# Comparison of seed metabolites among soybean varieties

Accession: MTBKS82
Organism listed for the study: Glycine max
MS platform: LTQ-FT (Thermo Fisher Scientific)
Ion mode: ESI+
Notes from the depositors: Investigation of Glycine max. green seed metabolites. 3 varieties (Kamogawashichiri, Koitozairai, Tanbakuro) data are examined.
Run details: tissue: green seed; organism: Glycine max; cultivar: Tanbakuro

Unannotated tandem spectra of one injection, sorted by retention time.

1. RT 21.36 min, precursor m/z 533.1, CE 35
intense: [285.1]
moderate: [286.1]

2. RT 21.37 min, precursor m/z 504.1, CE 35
intense: [255.1]
moderate: [256.2]

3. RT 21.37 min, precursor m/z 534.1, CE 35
intense: [285.1]
moderate: [286.1]
faint: [287.2]

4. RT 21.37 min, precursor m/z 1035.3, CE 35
intense: [533.1]
moderate: [503.2]

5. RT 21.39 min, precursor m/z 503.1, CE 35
intense: [255.2]
moderate: [256.2]

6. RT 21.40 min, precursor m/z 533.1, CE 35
intense: [285.2]
moderate: [286.1]

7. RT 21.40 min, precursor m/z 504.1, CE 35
intense: [255.1]
moderate: [256.2]
faint: [257.2]

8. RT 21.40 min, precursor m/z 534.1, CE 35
intense: [285.2]
moderate: [286.1]
faint: [287.1]

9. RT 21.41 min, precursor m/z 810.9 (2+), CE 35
intense: [736.6	680.1]
moderate: [737.5	1164.6	788.2	681.1	665.9	722.7	1165.6	1221.6	1065.5	666.6	793.2	1222.6	727.9	789.2	1066.6]
faint: [994.6	1166.6	723.7	794.2	308.3	538.3	421.5	995.6	456.2]

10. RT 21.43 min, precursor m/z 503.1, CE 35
intense: [255.1]
moderate: [256.2]

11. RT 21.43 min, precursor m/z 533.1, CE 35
intense: [285.1]
moderate: [286.1]
faint: [387.3]

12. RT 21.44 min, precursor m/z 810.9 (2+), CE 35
intense: [736.6	679.8	680.5]
moderate: [1164.6	737.6	788.2	722.6	666.7	1165.6	665.8	1065.5	793.2	1221.6	1222.7	681.5	994.4	727.7]
faint: [1066.6	1166.6	723.7	789.0	308.3	728.5	1223.6	995.5	456.2	794.0	538.3]

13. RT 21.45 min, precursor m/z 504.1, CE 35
intense: [255.1]
moderate: [256.1]

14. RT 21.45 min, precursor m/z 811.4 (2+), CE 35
intense: [736.6	680.5]
moderate: [679.8	737.5	1164.7	666.2	722.8	1165.6	788.7	793.2	787.9	1065.6	1221.7	1222.7	1066.7	723.6]
faint: [727.8	994.5	308.4	681.7	794.0	728.7	995.6	421.2	1166.6	456.2	789.8	667.0]

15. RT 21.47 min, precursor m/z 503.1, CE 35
intense: [255.1]
moderate: [256.1]

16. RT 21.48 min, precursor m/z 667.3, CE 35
intense: [635.3	510.1	636.3]
moderate: [452.3	478.1	511.2	337.1	617.2	496.1	631.3	599.3]
faint: [453.2	618.3	479.1	649.2	591.1	401.3	607.4	575.3	338.2	600.3	576.4	632.4]

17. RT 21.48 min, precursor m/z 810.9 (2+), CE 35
intense: [736.7	680.6	679.9]
moderate: [1164.5	737.6	666.2	722.7	787.8	788.6	1165.6	1221.6	1166.5	1065.5	793.2	667.2	994.5]
faint: [727.6	723.5	1222.6	1066.5	794.0	1223.6	439.1	308.3	795.3	995.5	626.4]

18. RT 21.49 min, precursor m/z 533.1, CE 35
intense: [285.1]
moderate: [387.4	286.1]

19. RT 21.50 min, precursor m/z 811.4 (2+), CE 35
intense: [736.3	680.1	737.0]
moderate: [722.7	681.0	1164.7	788.6	665.9	666.7	793.5	1065.5	787.9	1165.7	1221.6	1222.7	994.5	727.9	738.0	1066.5	1166.6	713.9]
faint: [538.5	308.4	1067.6	1223.6	672.3	995.4	667.6]

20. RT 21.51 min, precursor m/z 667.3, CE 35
intense: [635.3	510.2	636.3]
moderate: [452.2	511.2	478.1	496.1	631.2	337.2	617.2	453.2]
faint: [599.3	607.3	649.2	479.2	618.3	591.2	401.3	575.2	338.2	632.1]

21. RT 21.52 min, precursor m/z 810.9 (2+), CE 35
intense: [736.7	680.1]
moderate: [1164.6	722.7	737.6	788.1	1165.6	666.6	665.8	1221.6	1065.6	681.2	1222.6	793.3]
faint: [994.4	788.9	1066.7	727.6	671.5	723.5	793.9	1166.7	995.5	538.3	728.5	308.2	1223.6	779.8]

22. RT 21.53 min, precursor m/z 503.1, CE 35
intense: [255.1]
moderate: [323.2	256.2	325.2]
faint: [311.2	175.2	341.2]

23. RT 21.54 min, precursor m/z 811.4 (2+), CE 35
intense: [736.4	680.1	737.0	1164.6]
moderate: [722.6	1165.6	681.2	787.9	788.7	666.5	793.1	1065.5	1221.6	738.1	728.1	665.9	1222.7	1066.6	994.5	1166.7	723.7	308.3]
faint: [794.1	727.4	995.5	1223.7	667.4	439.1]

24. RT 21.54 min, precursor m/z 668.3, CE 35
intense: [635.3	510.2	636.3]
moderate: [511.3	452.3	478.1	496.1	617.4	637.3	337.4	479.2	631.2]
faint: [618.2	607.2	453.4	632.3	575.3	599.2	649.1	591.3	512.5	650.2	480.2	573.3	497.2]

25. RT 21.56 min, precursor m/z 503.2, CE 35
intense: [255.1	323.2]
moderate: [325.3	256.2	175.1	311.2	341.1]
faint: [163.2	161.1	324.4	291.3]

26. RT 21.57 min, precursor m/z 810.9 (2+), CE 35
intense: [736.5	737.1	680.0	666.2	1164.5]
moderate: [788.2	681.0	1165.6	1065.5	793.2	723.0	1221.6	722.4	1222.6	727.6	1066.6	667.2	789.1	994.5	723.8	738.0	728.4	308.3	1166.6	538.4	794.2]
faint: [1136.7	995.4]

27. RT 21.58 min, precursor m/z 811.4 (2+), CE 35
intense: [680.1	736.4	737.0	1164.5	737.7]
moderate: [788.1	722.6	666.1	1165.6	681.0	1065.6	1221.6	1066.6	789.0	1222.6	1166.7	994.5	727.7	792.9	667.0	724.0	794.2]
faint: [793.5	439.4	780.3	667.7	995.6	728.5]

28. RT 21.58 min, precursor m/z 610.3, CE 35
intense: [397.3	448.2]
moderate: [398.3	577.3	449.3	195.1	365.3	436.1	368.3	236.3	366.2	578.3]
faint: [395.4	434.4	592.3	174.2	219.1	450.4	399.4	413.3	348.3	196.2	224.3	437.2	404.3	591.2	579.4	593.2]

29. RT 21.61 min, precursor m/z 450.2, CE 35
intense: [321.1]
moderate: [304.2	322.2]
faint: [361.3	432.3	303.2	305.3]

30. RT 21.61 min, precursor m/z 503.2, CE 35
intense: [255.2	323.2]
moderate: [325.2	175.0	311.2	341.0	256.3	163.2	324.3	291.2]
faint: [161.1	201.2	187.2	217.1	199.2]

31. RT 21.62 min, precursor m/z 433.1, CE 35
intense: [271.1]
moderate: [272.1]

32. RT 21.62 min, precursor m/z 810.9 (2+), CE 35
intense: [736.6	680.1]
moderate: [737.6	1164.6	722.7	681.1	787.9	666.5	1165.6	793.2	665.8	1065.5	788.7	1221.6	1222.6	1066.5	727.8	1166.7]
faint: [723.5	994.6	308.3	1223.7	456.3	538.3	764.2	671.9	671.1]

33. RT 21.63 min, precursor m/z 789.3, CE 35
intense: [433.1]
moderate: [663.3	645.2	627.1	321.2	339.0	609.1]
faint: [771.4	303.1	531.4	275.1	434.1	421.2]

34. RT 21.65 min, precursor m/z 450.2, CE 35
intense: [321.2]
moderate: [304.2	322.3]
faint: [361.3	432.3	305.3	303.2]

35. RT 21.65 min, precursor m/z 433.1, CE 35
intense: [271.1]
moderate: [272.1]

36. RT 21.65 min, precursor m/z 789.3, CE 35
intense: [433.1]
moderate: [663.2	645.3	627.1	321.1	609.2	339.1	357.2]
faint: [303.2	771.3	531.1	275.3	753.2	465.2	434.2	385.1	513.2	483.0]

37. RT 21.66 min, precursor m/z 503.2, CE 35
intense: [255.2	323.2	325.3]
moderate: [311.3	175.1	341.0	256.1	291.2	163.1	324.3]
faint: [161.2	201.3	199.1]

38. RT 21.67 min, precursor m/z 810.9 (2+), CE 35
intense: [736.6	679.8	680.7]
moderate: [737.5	1164.6	788.1	722.7	666.1	1165.6	1065.6	1221.6	793.7	1222.6	994.5	789.0]
faint: [727.6	1066.6	667.1	723.6	1166.6	308.3	685.1	792.9	995.5	714.8	555.4	1223.6	738.5]

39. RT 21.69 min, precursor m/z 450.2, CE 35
intense: [321.2]
moderate: [304.2	322.3]
faint: [303.3	361.3	305.2	287.2	432.2]

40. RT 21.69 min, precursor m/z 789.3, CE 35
intense: [433.1]
moderate: [663.3	645.2	627.2	339.0	321.1	609.2]
faint: [303.2	357.1	275.2	403.2	307.1	531.2	771.2	591.1]

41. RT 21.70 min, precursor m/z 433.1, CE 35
intense: [271.2]
moderate: [272.1]

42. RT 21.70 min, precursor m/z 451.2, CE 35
intense: [321.2]
moderate: [322.2	304.3]
faint: [323.2	305.3	361.2	303.4]

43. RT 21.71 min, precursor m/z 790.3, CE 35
intense: [433.1]
moderate: [663.2	645.3	434.2	627.2	339.0	320.9]
faint: [664.2	771.2	513.2	609.3	531.3	275.3	307.1	357.3	483.3	356.7]

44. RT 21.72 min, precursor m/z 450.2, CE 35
intense: [321.2]
moderate: [304.2	322.2]
faint: [303.3	287.2	361.2	305.3	432.3	144.1]

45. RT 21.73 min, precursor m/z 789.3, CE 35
intense: [433.1]
moderate: [663.3	645.2	321.1	339.1	627.1	357.1	609.4	303.1]
faint: [434.1	275.3	531.2	525.4	771.0	384.7	753.1	591.0]

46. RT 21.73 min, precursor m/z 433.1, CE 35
intense: [271.2]
moderate: [272.1]

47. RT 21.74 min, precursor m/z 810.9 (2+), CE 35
intense: [736.6	679.8	680.5]
moderate: [1164.6	737.6	666.1	788.0	1165.6	722.5	793.3	1221.7	1065.5	723.1	667.0	1222.7	1066.7]
faint: [727.9	671.4	788.9	681.5	1166.7	1223.8	994.3	794.2	308.3	995.3	764.1]

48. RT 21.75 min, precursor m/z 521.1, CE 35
intense: [503.1	273.2	485.1	315.2]
moderate: [381.2	297.1	339.1	504.1	195.0	383.1]
faint: [467.1	441.1	316.2	486.1	382.2]

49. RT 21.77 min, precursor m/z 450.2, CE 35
intense: [321.2]
moderate: [304.2	322.2	287.2]
faint: [361.3	303.2	432.2	144.2	305.2]

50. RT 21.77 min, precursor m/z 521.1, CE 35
intense: [503.1	273.1	485.1	315.2]
moderate: [381.1	297.1	504.1	339.2	195.2	383.1]
faint: [467.1	486.3	316.2	274.2]

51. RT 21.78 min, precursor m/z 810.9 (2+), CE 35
intense: [737.1	736.4	679.9	680.6	1164.6]
moderate: [722.7	666.1	1165.7	1221.7	788.7	787.9	1065.5	727.7	794.0	1066.6	1222.6	793.2	994.6	738.0	1166.6	681.5	667.0	308.3	723.6]
faint: [1223.7	439.1	456.4	421.3]
